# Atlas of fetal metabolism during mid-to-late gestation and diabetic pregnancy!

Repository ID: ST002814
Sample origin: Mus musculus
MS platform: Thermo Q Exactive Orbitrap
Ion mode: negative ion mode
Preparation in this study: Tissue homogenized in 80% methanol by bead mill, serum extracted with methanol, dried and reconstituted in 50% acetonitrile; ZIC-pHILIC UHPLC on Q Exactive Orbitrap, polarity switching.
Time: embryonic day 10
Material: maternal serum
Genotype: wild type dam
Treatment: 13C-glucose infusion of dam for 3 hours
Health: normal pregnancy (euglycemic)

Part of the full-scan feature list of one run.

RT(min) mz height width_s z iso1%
22.78 394.858 1.3e4 239 - -
22.78 97.039 1.3e4 206 - -
22.78 400.866 1.1e4 14 - -
22.84 106.039 6.6e4 90 - -
22.84 392.861 6.5e4 220 - -
22.84 414.843 5.3e4 238 - -
22.84 269.248 5.0e4 23 - -
22.84 194.939 4.4e4 47 - -
22.84 277.183 2.4e4 17 - -
22.84 498.824 2.2e4 214 - -
22.84 156.953 2.2e4 34 - -
22.84 257.238 2.0e4 17 - -
22.84 132.055 1.7e4 69 - -
22.84 123.055 1.6e4 161 - -
22.84 360.886 1.4e4 101 - -
22.84 300.902 1.3e4 30 - -
22.89 325.183 2.7e5 20 1 19
22.89 311.167 2.4e5 20 1 19
22.89 235.120 2.1e5 17 1 13
22.89 292.191 1.1e5 17 1 19
22.89 297.152 8.8e4 20 - -
22.89 221.153 7.1e4 17 - -
22.89 339.198 6.5e4 20 1 20
22.89 264.159 3.6e4 23 - -
22.89 265.147 3.5e4 20 - -
22.89 235.132 3.4e4 17 - -
22.89 253.143 3.3e4 17 - -
22.89 94.988 2.6e4 44 - -
22.89 305.214 2.4e4 17 - -
22.89 274.180 2.3e4 13 - -
22.89 234.149 2.3e4 13 - -
22.89 207.138 2.2e4 13 - -
22.89 291.199 2.0e4 17 - -
22.89 288.253 1.9e4 10 - -
22.89 207.011 1.6e4 17 - -
22.89 420.852 1.5e4 44 - -
22.89 408.835 1.1e4 51 - -
22.95 94.991 3.5e5 41 - -
22.95 406.901 1.4e5 199 1 22
22.95 189.130 7.0e4 17 - -
22.95 490.872 5.2e4 20 - -
22.95 492.869 3.8e4 13 - -
22.95 276.196 3.4e4 17 - -
22.95 488.875 2.3e4 17 - -
22.95 148.951 2.2e4 13 - -
22.95 361.258 1.7e4 13 - -
22.95 308.056 1.3e4 292 - -
22.95 91.030 1.1e4 48 - -
22.95 496.835 1.1e4 62 - -
22.95 510.873 1.1e4 48 - -
22.95 355.096 1.0e4 30 - -
23.00 182.935 1.0e5 135 - -
23.00 235.180 9.4e4 20 1 15
23.00 182.987 8.8e4 51 - -
23.00 232.923 7.5e4 40 - -
23.00 174.953 4.1e4 44 - -
23.00 184.932 3.3e4 65 - -
23.00 94.969 2.9e4 37 - -
23.00 184.951 2.7e4 103 - -
23.00 133.064 2.1e4 17 - -
23.00 160.075 2.1e4 20 - -
23.00 248.164 2.0e4 17 - -
23.00 484.877 1.6e4 56 - -
23.00 388.890 1.2e4 184 - -
23.00 329.287 1.1e4 27 - -
23.06 154.946 7.6e4 48 - -
23.06 173.956 6.9e4 44 - -
23.06 205.158 5.3e4 24 - -
23.06 182.978 3.0e4 27 - -
23.06 247.180 2.9e4 17 - -
23.06 278.186 2.7e4 13 - -
23.06 219.139 1.5e4 33 - -
23.06 310.901 1.4e4 52 - -
23.06 169.086 1.3e4 332 - -
23.06 169.122 1.2e4 82 - -
23.11 182.897 9.9e4 44 - -
23.11 248.972 3.9e4 20 - -
23.11 632.170 3.5e4 52 1 37
23.11 233.190 3.4e4 20 - -
23.11 208.933 2.2e4 41 - -
23.11 167.117 2.2e4 34 - -
23.11 163.111 2.0e4 20 - -
23.11 219.209 1.5e4 69 - -
23.11 167.081 1.4e4 63 - -
23.11 233.923 1.3e4 37 - -
23.11 172.927 1.2e4 150 - -
23.17 191.018 2.0e5 48 1 21
23.17 235.952 5.8e4 31 - -
23.17 313.930 1.3e4 21 - -
23.17 210.913 1.1e4 80 - -
23.17 121.064 1.0e4 35 - -
23.23 182.938 9.2e4 28 - -
23.23 329.029 8.7e4 28 1 11
23.23 164.010 6.0e4 31 - -
23.23 313.051 4.3e4 24 - -
23.23 343.062 3.8e4 66 - -
23.23 120.044 3.6e4 31 - -
23.23 184.989 3.2e4 30 - -
23.23 156.021 2.4e4 28 - -
23.23 315.040 2.0e4 32 - -
23.23 351.010 1.2e4 21 - -
23.23 127.946 1.2e4 70 - -
23.34 411.088 5.4e4 63 - -
23.34 291.082 4.4e4 60 - -
23.34 184.925 1.2e4 24 - -
23.34 126.903 1.1e4 120 - -
23.34 376.889 1.1e4 52 - -
23.40 184.986 3.6e4 36 - -
23.52 182.989 1.1e5 45 - -
23.52 169.085 1.3e4 39 - -
23.52 111.007 1.1e4 381 - -
23.52 414.874 1.0e4 60 - -
23.58 101.059 4.2e5 121 - -
23.58 182.942 1.5e4 66 - -
23.58 366.983 1.3e4 64 - -
23.58 139.936 1.2e4 100 - -
23.64 336.897 6.5e4 219 - -
23.64 95.004 2.5e4 53 - -
23.64 210.112 1.3e4 167 - -
23.64 412.089 1.2e4 42 - -
23.70 114.935 6.1e4 75 - -
23.70 182.995 3.0e4 59 - -
23.70 116.933 2.8e4 86 - -
23.70 347.001 1.9e4 110 - -
23.76 182.991 9.3e4 32 - -
23.76 146.986 1.0e4 77 - -
23.76 184.994 1.0e4 36 - -
23.82 343.993 4.3e5 100 - -
23.82 96.983 2.7e4 155 - -
23.82 167.052 1.9e4 197 - -
23.88 344.004 1.4e5 96 - -
23.88 182.896 1.1e5 21 - -
23.88 341.998 2.8e4 93 - -
23.88 79.955 2.0e4 94 - -
23.94 135.943 2.1e5 132 1 4
23.94 171.498 1.0e5 86 2 15
23.94 183.030 7.7e4 11 - -
23.94 94.954 3.0e4 103 - -
23.94 137.026 2.4e4 191 - -
23.94 337.897 1.6e4 173 - -
24.00 182.937 1.0e5 35 - -
24.00 344.996 5.0e4 96 - -
24.00 184.989 3.1e4 39 - -
24.00 347.999 3.0e4 103 - -
24.00 173.495 2.2e4 93 - -
24.00 352.995 1.3e4 86 - -
24.05 440.870 1.7e4 185 - -
24.05 365.986 1.4e4 100 - -
24.05 251.164 1.1e4 78 - -
24.11 172.996 2.0e4 86 - -
24.11 180.497 1.6e4 89 - -
24.17 83.023 1.5e4 88 - -
24.23 101.059 4.7e5 39 - -
24.23 182.935 1.1e5 35 - -
24.23 184.933 3.5e4 60 - -
24.23 94.969 3.1e4 57 - -
24.23 379.907 1.5e4 199 - -
24.29 175.993 1.3e4 82 - -
24.41 169.086 1.8e4 50 - -
24.41 182.926 1.2e4 75 - -
24.47 345.008 1.1e4 96 - -
24.59 182.898 1.2e5 22 - -
24.59 182.956 9.2e4 130 - -
24.59 184.892 3.9e4 36 - -
24.59 95.004 2.2e4 61 - -
24.59 94.970 2.2e4 33 - -
24.59 165.997 1.9e4 36 - -
24.59 77.013 1.1e4 82 - -
24.65 94.969 2.6e4 64 - -
24.65 166.045 1.4e4 29 - -
24.71 184.934 3.2e4 43 - -
24.71 166.031 1.7e4 39 - -
24.71 228.124 1.5e4 163 - -
24.77 101.059 4.6e5 29 - -
24.83 184.986 3.9e4 72 - -
24.89 380.904 3.2e4 181 1 28
25.01 101.059 4.7e5 22 - -
25.01 169.085 1.4e4 36 - -
25.01 324.909 1.3e4 156 - -
25.01 313.890 1.2e4 118 - -
25.07 182.896 9.8e4 54 - -
25.07 160.075 1.0e4 95 - -
25.12 182.998 3.8e4 14 - -
25.12 166.045 1.5e4 25 - -
25.12 155.089 1.2e4 223 - -
25.12 150.000 1.1e4 260 - -
25.19 182.930 5.6e4 128 - -
25.19 182.941 1.7e4 72 - -
25.19 301.930 1.2e4 230 - -
25.25 182.979 3.6e4 43 - -
25.25 166.075 2.0e4 107 - -
25.25 184.977 1.3e4 28 - -
25.31 182.956 8.9e4 53 - -
25.31 183.030 8.1e4 25 - -
25.43 79.955 2.1e4 86 - -
25.48 184.966 7.5e4 128 - -
25.48 182.899 6.6e4 32 - -
25.54 183.028 1.0e5 46 - -
25.54 185.026 3.6e4 28 - -
25.60 251.164 1.1e4 148 - -
